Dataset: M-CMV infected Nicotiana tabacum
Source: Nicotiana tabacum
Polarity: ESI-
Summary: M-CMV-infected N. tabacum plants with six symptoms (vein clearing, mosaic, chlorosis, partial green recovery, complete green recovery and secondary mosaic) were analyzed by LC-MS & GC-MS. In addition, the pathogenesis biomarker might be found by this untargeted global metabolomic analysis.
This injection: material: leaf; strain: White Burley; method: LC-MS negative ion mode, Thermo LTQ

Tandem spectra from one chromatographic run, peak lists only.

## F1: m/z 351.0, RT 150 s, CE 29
# s [>30%]
249.0
# m [5-30%]
112.8 231.0 250.0 333.2
# w [<5%]
174.8 266.9 334.3

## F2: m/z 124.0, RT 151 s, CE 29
# s [>30%]
61.6 79.8
# m [5-30%]
79.1 105.0 123.9
# w [<5%]
103.9

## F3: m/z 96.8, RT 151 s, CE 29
# s [>30%]
96.7
# w [<5%]
52.7

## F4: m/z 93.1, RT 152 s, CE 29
# s [>30%]
92.8
# w [<5%]
58.9 73.9

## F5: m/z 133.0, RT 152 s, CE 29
# s [>30%]
133.0
# w [<5%]
88.9 114.8

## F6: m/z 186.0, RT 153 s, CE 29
# s [>30%]
123.9 124.9 140.9 147.0 148.0 165.9 166.9 168.1
# m [5-30%]
90.9 91.8 93.0 116.0 116.8 121.8 122.8 134.9 149.1 186.1

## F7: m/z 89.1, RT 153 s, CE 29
# s [>30%]
88.8
# m [5-30%]
87.9

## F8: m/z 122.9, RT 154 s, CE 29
# s [>30%]
122.9
# m [5-30%]
59.8 77.8 103.9 104.8
# w [<5%]
58.8

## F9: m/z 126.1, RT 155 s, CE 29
# s [>30%]
126.0
# m [5-30%]
125.0

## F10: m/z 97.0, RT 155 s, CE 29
# s [>30%]
96.7
# w [<5%]
52.8

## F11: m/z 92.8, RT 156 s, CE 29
# s [>30%]
92.8
# w [<5%]
89.9

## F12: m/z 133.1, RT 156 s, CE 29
# s [>30%]
132.9
# w [<5%]
114.8

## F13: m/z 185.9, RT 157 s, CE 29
# s [>30%]
124.0 124.8 140.8 147.0 148.0 165.9 167.0 168.1
# m [5-30%]
90.8 91.8 93.1 116.0 116.8 121.7 122.9 146.0 149.1 169.1

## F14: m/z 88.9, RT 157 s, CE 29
# s [>30%]
88.6
# w [<5%]
59.0 60.9 75.9

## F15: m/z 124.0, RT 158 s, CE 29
# s [>30%]
61.8 79.6 123.9
# m [5-30%]
104.9
# w [<5%]
59.7 78.4 92.7 103.9

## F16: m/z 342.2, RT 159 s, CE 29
# s [>30%]
162.0
# m [5-30%]
163.0
# w [<5%]
112.7 326.1

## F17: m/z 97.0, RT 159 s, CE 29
# s [>30%]
96.7
# w [<5%]
52.7

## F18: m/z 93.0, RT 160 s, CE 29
# s [>30%]
92.8
# w [<5%]
61.9

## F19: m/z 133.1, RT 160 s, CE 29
# s [>30%]
132.8
# w [<5%]
88.9 114.8

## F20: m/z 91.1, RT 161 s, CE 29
# s [>30%]
90.7
# m [5-30%]
89.9

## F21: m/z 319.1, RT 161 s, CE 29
# s [>30%]
137.9 181.9 183.9
# m [5-30%]
182.9 257.1 275.2 301.1
# w [<5%]
122.9 139.9 247.0 302.0

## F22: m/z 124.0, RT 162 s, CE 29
# s [>30%]
61.7 79.7
# m [5-30%]
123.9
# w [<5%]
78.6 103.9 104.9

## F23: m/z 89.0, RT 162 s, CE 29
# s [>30%]
88.7
# m [5-30%]
87.8

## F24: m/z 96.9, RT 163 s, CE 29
# s [>30%]
96.7
# w [<5%]
52.8

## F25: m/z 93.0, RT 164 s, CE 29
# s [>30%]
92.8
# w [<5%]
60.9 62.0

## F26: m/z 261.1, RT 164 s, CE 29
# s [>30%]
124.9 187.0
# m [5-30%]
169.1 188.1

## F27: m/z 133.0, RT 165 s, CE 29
# s [>30%]
132.9
# w [<5%]
114.9

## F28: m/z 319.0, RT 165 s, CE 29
# s [>30%]
138.0 181.9 184.0
# m [5-30%]
183.2 257.1 275.0 301.1
# w [<5%]
122.8 247.0

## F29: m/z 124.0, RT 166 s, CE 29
# s [>30%]
61.6 79.6
# m [5-30%]
104.9 123.8
# w [<5%]
91.7 103.9

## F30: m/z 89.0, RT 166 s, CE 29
# s [>30%]
88.7
# w [<5%]
69.9 70.9 75.9

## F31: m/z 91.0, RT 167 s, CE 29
# s [>30%]
90.8
# w [<5%]
71.9 76.0

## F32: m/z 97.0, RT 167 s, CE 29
# s [>30%]
96.7
# w [<5%]
52.8 66.9

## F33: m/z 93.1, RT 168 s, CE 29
# s [>30%]
92.7
# w [<5%]
59.9 60.9

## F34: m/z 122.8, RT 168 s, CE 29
# s [>30%]
122.8
# m [5-30%]
103.9
# w [<5%]
59.7 77.9 94.8 104.9 108.1

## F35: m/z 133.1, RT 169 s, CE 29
# s [>30%]
132.9
# w [<5%]
101.0 115.0

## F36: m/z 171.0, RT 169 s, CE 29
# s [>30%]
170.9
# m [5-30%]
126.9 153.0 154.0
# w [<5%]
125.0 126.2 128.0 140.8 143.0 151.9

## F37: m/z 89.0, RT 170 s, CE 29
# s [>30%]
88.8
# m [5-30%]
87.9

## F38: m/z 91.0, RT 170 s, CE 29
# s [>30%]
90.8
# w [<5%]
70.9

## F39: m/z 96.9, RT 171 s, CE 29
# s [>30%]
96.7
# w [<5%]
52.7

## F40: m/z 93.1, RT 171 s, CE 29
# s [>30%]
92.7
# w [<5%]
60.1 61.0 90.9

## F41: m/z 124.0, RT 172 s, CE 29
# s [>30%]
61.8 79.8 123.8
# m [5-30%]
79.1 104.8
# w [<5%]
59.9 91.8 103.8

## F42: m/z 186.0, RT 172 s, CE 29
# s [>30%]
123.8 124.9 140.9 146.9 147.9 166.0 167.0 168.0
# m [5-30%]
90.9 91.9 92.9 115.8 116.9 121.8 122.9 145.9 154.3 169.1

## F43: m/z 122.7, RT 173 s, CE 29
# s [>30%]
122.8
# m [5-30%]
77.8 104.9
# w [<5%]
93.9

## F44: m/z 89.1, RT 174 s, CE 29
# s [>30%]
88.8
# w [<5%]
81.0

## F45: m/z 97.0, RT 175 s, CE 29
# s [>30%]
96.6
# w [<5%]
52.8

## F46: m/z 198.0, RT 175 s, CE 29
# s [>30%]
180.9
# w [<5%]
197.9

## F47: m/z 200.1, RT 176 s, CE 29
# s [>30%]
182.0 182.9
# m [5-30%]
183.9
# w [<5%]
71.8 181.1 200.0

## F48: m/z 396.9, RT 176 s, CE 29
# s [>30%]
198.0

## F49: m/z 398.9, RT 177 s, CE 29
# s [>30%]
197.9 199.0 200.0

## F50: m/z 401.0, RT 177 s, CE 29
# s [>30%]
199.1 200.0
# m [5-30%]
198.0 200.9 269.1
# w [<5%]
201.9 293.1

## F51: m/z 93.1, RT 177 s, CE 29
# s [>30%]
92.8
# w [<5%]
62.0 72.9 73.9

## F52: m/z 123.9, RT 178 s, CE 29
# s [>30%]
61.8 79.8 123.9
# m [5-30%]
79.1
# w [<5%]
59.8 91.8 104.9

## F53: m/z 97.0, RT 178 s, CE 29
# s [>30%]
96.6
# w [<5%]
52.8

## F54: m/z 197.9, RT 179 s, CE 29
# s [>30%]
180.9
# m [5-30%]
182.0

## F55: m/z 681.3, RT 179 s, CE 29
# s [>30%]
519.1
# m [5-30%]
357.2

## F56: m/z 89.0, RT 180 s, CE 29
# s [>30%]
88.8
# w [<5%]
74.9 76.0

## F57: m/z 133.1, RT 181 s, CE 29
# s [>30%]
133.0
# w [<5%]
88.8 114.9

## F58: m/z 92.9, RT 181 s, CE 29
# s [>30%]
92.9
# w [<5%]
60.9

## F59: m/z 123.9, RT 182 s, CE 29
# s [>30%]
61.7 79.7
# m [5-30%]
104.8 123.8
# w [<5%]
59.8 78.5

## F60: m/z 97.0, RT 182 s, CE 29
# s [>30%]
96.6
# w [<5%]
52.7

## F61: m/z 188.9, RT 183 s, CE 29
# s [>30%]
144.8

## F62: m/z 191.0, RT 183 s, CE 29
# s [>30%]
146.8
# m [5-30%]
145.9
# w [<5%]
144.9

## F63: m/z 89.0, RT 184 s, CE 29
# s [>30%]
88.7
# m [5-30%]
87.7

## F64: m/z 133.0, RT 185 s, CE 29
# s [>30%]
132.9
# w [<5%]
88.8 114.8

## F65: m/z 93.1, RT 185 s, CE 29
# s [>30%]
92.8
# w [<5%]
74.0

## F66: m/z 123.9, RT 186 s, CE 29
# s [>30%]
61.7 79.7
# m [5-30%]
78.4 105.0 124.0
# w [<5%]
103.8

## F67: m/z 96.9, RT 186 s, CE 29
# s [>30%]
96.7
# w [<5%]
52.7

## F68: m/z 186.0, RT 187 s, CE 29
# s [>30%]
123.9 124.9 140.8 146.9 148.1 166.0 166.9 168.0
# m [5-30%]
90.9 91.7 92.9 115.8 121.0 121.8 122.8 146.1 154.8 169.0

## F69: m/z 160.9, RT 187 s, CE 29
# s [>30%]
116.8 131.0
# m [5-30%]
58.7 72.6 82.9 84.7 88.7 96.9 100.8 112.9 114.9 129.8 132.9 142.1 142.9 160.9
# w [<5%]
124.9 128.9

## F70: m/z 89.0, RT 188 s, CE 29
# s [>30%]
88.8
# w [<5%]
71.0

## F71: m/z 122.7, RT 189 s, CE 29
# s [>30%]
122.9
# w [<5%]
73.0 77.8 90.7 93.8 94.9 102.9 103.8 105.0

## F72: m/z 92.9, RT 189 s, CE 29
# s [>30%]
92.8
# w [<5%]
61.0

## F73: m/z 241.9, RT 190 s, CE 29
# s [>30%]
224.9

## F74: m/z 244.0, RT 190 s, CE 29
# s [>30%]
226.9
# m [5-30%]
225.8
# w [<5%]
227.8
